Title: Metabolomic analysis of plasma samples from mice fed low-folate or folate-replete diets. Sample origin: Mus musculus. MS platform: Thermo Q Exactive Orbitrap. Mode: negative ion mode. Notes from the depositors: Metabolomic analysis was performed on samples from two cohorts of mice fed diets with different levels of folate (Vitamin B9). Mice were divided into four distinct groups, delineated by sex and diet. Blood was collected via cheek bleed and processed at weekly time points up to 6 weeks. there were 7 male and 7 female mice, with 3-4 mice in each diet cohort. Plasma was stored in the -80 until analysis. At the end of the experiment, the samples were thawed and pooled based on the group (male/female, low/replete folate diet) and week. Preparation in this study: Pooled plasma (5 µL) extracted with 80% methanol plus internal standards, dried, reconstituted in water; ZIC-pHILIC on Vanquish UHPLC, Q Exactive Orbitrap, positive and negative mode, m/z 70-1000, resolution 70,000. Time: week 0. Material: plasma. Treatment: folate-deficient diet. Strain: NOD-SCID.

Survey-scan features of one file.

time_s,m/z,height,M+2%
257,148.907,3.1e5,-
257,346.064,1.7e5,-
257,353.001,1.1e5,-
257,272.884,4.5e4,-
258,333.008,4.7e5,-
258,153.020,2.6e5,-
258,178.881,5.7e4,-
258,234.974,5.7e4,-
259,215.093,9.6e4,-
259,166.000,6.1e4,-
259,104.044,5.0e4,-
260,335.024,6.7e4,-
262,230.997,1.6e5,-
262,222.992,9.3e4,-
262,156.067,7.9e4,-
262,75.009,6.7e4,-
262,162.023,5.8e4,-
263,246.135,2.6e5,-
263,429.084,2.5e5,-
263,163.040,2.4e5,-
263,200.003,1.1e5,-
263,137.036,9.7e4,-
263,103.999,6.5e4,-
263,217.109,5.4e4,-
264,188.987,3.5e5,-
264,112.041,2.5e5,-
264,170.083,7.8e4,-
264,246.992,7.6e4,-
264,319.068,4.8e4,-
264,242.962,4.4e4,-
265,144.046,9.6e4,-
265,142.088,5.4e4,-
266,188.036,8.3e4,-
268,303.073,2.3e5,-
268,276.932,1.2e5,-
268,174.078,1.0e5,-
268,151.007,8.6e4,-
268,225.008,6.3e4,-
268,216.107,5.8e4,-
268,402.214,5.4e4,-
269,227.129,6.2e4,-
269,167.047,4.4e4,-
270,131.072,8.5e4,-
270,189.077,4.5e4,-
271,257.925,8.7e4,-
271,119.050,8.1e4,-
271,223.076,5.3e4,-
272,234.008,7.8e4,-
274,243.099,6.4e4,-
274,358.881,6.1e4,-
275,185.013,1.6e5,-
275,220.937,8.5e4,-
276,187.062,2.5e5,-
276,280.903,7.6e4,-
276,234.992,6.0e4,-
277,202.073,1.2e5,-
277,195.034,1.1e5,-
277,399.059,5.4e4,-
277,247.029,4.5e4,-
278,169.051,4.4e4,-
279,256.156,1.6e5,-
279,99.009,7.6e4,-
279,112.972,7.1e4,-
281,155.002,7.8e4,-
281,320.896,5.5e4,-
281,164.058,5.1e4,-
281,146.083,4.9e4,-
282,115.071,4.7e5,-
282,73.030,1.4e5,-
282,117.019,1.4e5,-
282,322.078,1.1e5,-
282,240.086,7.1e4,-
284,298.914,1.0e5,-
285,145.051,6.7e4,-
285,110.036,5.7e4,-
287,129.020,2.5e5,-
288,400.055,2.2e5,-
288,221.031,1.0e5,-
288,392.069,1.0e5,-
288,145.087,4.4e4,-
289,166.018,4.5e5,-
289,273.029,5.5e4,-
290,224.057,1.6e5,-
291,358.188,9.7e4,-
291,174.056,8.1e4,-
291,88.040,6.0e4,-
291,209.082,5.2e4,-
293,287.198,1.7e5,-
293,147.067,7.7e4,-
293,198.078,5.1e4,-
293,164.003,5.0e4,-
293,188.057,4.4e4,-
294,156.103,8.0e4,-
294,214.073,6.9e4,-
294,117.056,6.0e4,-
295,262.130,9.8e4,-
295,245.140,7.8e4,-
295,190.051,4.3e4,-
295,235.073,4.2e4,-
296,177.077,1.0e5,-
